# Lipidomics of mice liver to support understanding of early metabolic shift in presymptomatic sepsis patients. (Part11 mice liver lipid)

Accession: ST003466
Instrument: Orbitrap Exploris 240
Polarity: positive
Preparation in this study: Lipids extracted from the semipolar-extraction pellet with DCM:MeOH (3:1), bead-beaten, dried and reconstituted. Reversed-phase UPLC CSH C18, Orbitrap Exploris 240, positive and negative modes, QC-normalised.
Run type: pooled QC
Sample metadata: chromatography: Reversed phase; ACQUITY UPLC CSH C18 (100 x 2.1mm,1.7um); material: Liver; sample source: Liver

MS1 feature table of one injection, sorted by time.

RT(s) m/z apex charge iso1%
632 706.495 2.2e6 - -
632 812.518 1.6e6 - -
632 874.487 1.2e6 - -
632 250.068 7.0e5 - -
632 1399.995 1.2e6 - -
632 1343.933 5.2e5 - -
634 701.409 3.5e6 1 51
634 752.564 5.4e5 - -
634 711.521 3.1e5 - -
634 1103.267 6.5e5 1 87
634 983.316 4.6e5 1 75
634 554.176 3.3e5 - -
635 1049.200 8.1e5 1 46
635 1074.233 6.1e5 - -
635 628.195 4.1e5 - -
635 468.390 3.4e5 - -
635 540.452 6.0e5 - -
635 816.551 4.1e5 - -
635 703.215 3.8e5 - -
635 1194.221 3.6e5 1 115
636 820.622 7.5e5 - -
636 910.218 3.7e5 - -
636 797.626 3.2e5 - -
638 949.199 5.1e5 - -
639 950.202 5.2e5 1 91
639 540.535 6.9e5 1 43
640 936.305 3.0e5 1 63
641 790.612 3.5e5 1 57
641 1011.251 3.0e5 - -
641 777.253 2.9e5 - -
642 1012.262 2.0e6 1 87
642 1043.297 5.0e5 - -
642 1017.259 3.0e5 - -
643 825.619 5.0e5 - -
645 824.616 8.3e5 - -
647 1041.331 5.0e5 1 85
649 721.593 8.4e5 - -
649 855.150 5.5e5 1 74
649 819.192 4.7e5 - -
649 613.481 4.5e5 - -
